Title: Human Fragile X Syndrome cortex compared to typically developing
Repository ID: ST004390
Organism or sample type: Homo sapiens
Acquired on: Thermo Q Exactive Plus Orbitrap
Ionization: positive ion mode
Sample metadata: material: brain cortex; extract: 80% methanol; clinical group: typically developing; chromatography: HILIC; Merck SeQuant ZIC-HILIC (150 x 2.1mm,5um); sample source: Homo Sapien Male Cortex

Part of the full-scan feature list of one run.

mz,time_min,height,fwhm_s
156.158,5.77,1.7e5,9
146.980,5.77,1.2e5,9
342.177,5.77,8.5e4,20
101.116,5.77,6.6e4,17
111.056,5.77,5.9e4,17
105.070,5.77,5.4e4,56
443.151,5.79,2.0e5,10
270.085,5.79,1.3e5,26
215.094,5.79,8.3e4,62
253.129,5.79,7.9e4,31
267.109,5.79,7.2e4,10
158.165,5.79,6.4e4,26
131.053,5.82,2.5e5,24
328.136,5.82,2.2e5,31
274.092,5.82,1.8e5,26
193.134,5.82,9.6e4,118
171.076,5.82,7.9e4,13
241.180,5.82,7.5e4,70
206.095,5.82,6.2e4,16
314.146,5.84,3.4e5,24
188.128,5.84,3.3e5,33
137.028,5.84,2.5e5,10
382.146,5.84,1.8e5,31
236.168,5.84,1.3e5,14
176.139,5.84,8.9e4,17
283.129,5.84,5.2e4,29
246.091,5.86,4.8e5,19
474.181,5.86,2.4e5,14
140.068,5.86,2.0e5,58
144.138,5.86,1.4e5,105
105.037,5.86,1.1e5,17
339.101,5.86,9.2e4,14
347.156,5.86,8.7e4,27
126.066,5.89,3.5e5,22
151.058,5.89,2.8e5,13
212.091,5.89,2.4e5,33
134.031,5.89,1.7e5,11
118.045,5.89,1.6e5,9
107.071,5.89,9.2e4,65
248.124,5.89,8.8e4,11
105.001,5.89,8.4e4,17
365.207,5.89,8.4e4,58
332.096,5.89,7.0e4,7
222.112,5.89,6.7e4,14
118.066,5.91,5.5e5,23
150.053,5.91,2.3e5,16
240.142,5.91,1.1e5,23
367.197,5.91,1.1e5,19
85.011,5.91,8.8e4,23
156.150,5.91,6.9e4,41
87.027,5.93,4.6e5,16
132.081,5.93,3.8e5,16
822.890,5.93,3.1e5,26
258.108,5.93,2.8e5,22
119.035,5.93,2.4e5,7
233.059,5.93,1.4e5,17
172.060,5.93,1.2e5,22
372.151,5.93,1.2e5,9
970.936,5.93,8.4e4,19
153.057,5.93,8.2e4,16
407.228,5.93,7.9e4,37
169.061,5.96,1.1e5,22
130.065,5.96,9.9e4,17
279.101,5.96,8.9e4,61
183.082,5.96,5.6e4,9
91.320,5.96,5.1e4,14
251.069,5.98,5.3e5,24
159.092,5.98,5.0e5,17
144.081,5.98,4.6e5,17
170.060,5.98,2.1e5,22
322.187,5.98,1.3e5,23
194.022,5.98,9.7e4,9
216.157,5.98,8.2e4,14
129.066,5.98,8.2e4,33
406.169,5.98,6.9e4,10
169.134,5.98,5.1e4,39
385.255,6.01,2.1e5,20
215.048,6.01,1.8e5,19
150.027,6.01,1.3e5,157
147.064,6.01,1.0e5,19
249.061,6.01,9.5e4,14
134.118,6.01,9.5e4,45
217.155,6.01,8.6e4,45
359.240,6.01,7.4e4,23
189.087,6.03,4.4e5,19
227.079,6.03,3.5e5,16
294.181,6.03,1.8e5,27
178.086,6.03,1.0e5,23
357.249,6.03,1.0e5,35
478.196,6.03,7.9e4,42
310.140,6.03,7.4e4,63
187.071,6.03,7.3e4,17
118.123,6.03,7.2e4,26
211.069,6.03,6.7e4,17
182.104,6.03,5.5e4,32
270.074,6.05,2.1e5,19
843.869,6.05,2.0e5,29
156.065,6.05,1.6e5,19
327.166,6.05,1.5e5,39
273.051,6.05,1.5e5,16
243.053,6.05,1.3e5,13
146.081,6.05,1.1e5,56
859.842,6.05,9.5e4,33
367.143,6.05,7.6e4,17
130.032,6.08,5.2e5,23
183.074,6.08,1.8e5,19
512.159,6.08,1.5e5,19
244.129,6.08,7.6e4,35
324.217,6.08,6.4e4,29
189.123,6.08,4.1e4,13
70.066,6.10,2.3e5,24
284.197,6.10,1.7e5,52
284.160,6.10,1.6e5,40
307.165,6.10,1.3e5,23
179.049,6.10,1.2e5,29
238.012,6.10,1.2e5,20
223.069,6.10,7.7e4,13
110.060,6.10,6.9e4,35
83.086,6.10,6.5e4,42
160.043,6.10,5.0e4,10
112.022,6.13,5.0e5,20
246.108,6.13,3.8e5,22
106.050,6.13,1.7e5,17
192.050,6.13,9.2e4,30
141.091,6.13,4.6e4,10
162.022,6.15,6.3e4,14
136.043,6.15,5.4e4,14
172.146,6.15,4.0e4,22
115.063,6.15,4.0e4,14
119.016,6.18,4.5e5,17
148.060,6.18,2.1e5,22
417.376,6.18,1.2e5,41
288.228,6.18,9.7e4,33
205.082,6.18,8.5e4,25
212.105,6.18,7.7e4,7
187.096,6.18,5.1e4,20
106.087,6.18,4.6e4,12
205.118,6.20,2.0e5,23
185.165,6.20,1.5e5,33
237.087,6.20,9.4e4,22
227.064,6.20,7.1e4,16
232.170,6.20,7.0e4,43
82.066,6.20,5.4e4,14
371.128,6.20,4.7e4,10
266.075,6.22,4.8e5,19
257.113,6.22,4.2e5,25
162.112,6.22,3.1e5,22
291.047,6.22,2.1e5,28
100.051,6.22,1.0e5,23
75.027,6.22,6.0e4,13
384.187,6.22,4.8e4,23
339.264,6.22,4.5e4,19
187.144,6.22,4.2e4,16
201.123,6.22,3.6e4,7
146.980,6.25,4.8e5,6
173.042,6.25,4.2e5,19
144.066,6.25,3.9e5,25
260.053,6.25,2.7e5,41
168.066,6.25,2.6e5,29
96.045,6.25,2.0e5,43
487.178,6.25,1.8e5,13
150.078,6.25,1.5e5,22
314.171,6.25,1.3e5,46
199.063,6.25,7.0e4,13
116.062,6.25,4.6e4,14
236.149,6.27,3.3e5,25
838.914,6.27,3.0e5,32
126.055,6.27,2.5e5,43
267.155,6.27,1.5e5,25
130.061,6.27,1.2e5,19
230.113,6.27,7.7e4,45
192.033,6.27,7.4e4,20
142.086,6.27,7.1e4,66
428.275,6.27,6.9e4,42
383.217,6.27,6.1e4,30
313.175,6.27,5.7e4,41
314.269,6.27,4.0e4,20
254.113,6.27,3.9e4,7
114.111,6.30,2.4e5,148
204.134,6.30,8.3e4,28
465.169,6.30,6.5e4,16
188.092,6.30,5.1e4,30
137.107,6.32,3.7e5,6
279.093,6.32,3.5e5,10
172.112,6.32,2.2e5,7
158.083,6.32,1.8e5,14
165.139,6.32,1.3e5,20
295.129,6.32,1.1e5,35
297.106,6.32,1.0e5,19
115.087,6.32,9.9e4,32
212.105,6.32,9.1e4,9
128.954,6.32,8.9e4,29
192.106,6.32,7.5e4,30
86.006,6.32,6.5e4,46
198.128,6.32,6.1e4,12
159.157,6.32,5.5e4,35
267.078,6.32,5.2e4,15
228.123,6.32,5.1e4,10
187.116,6.32,4.9e4,20
170.118,6.32,4.7e4,23
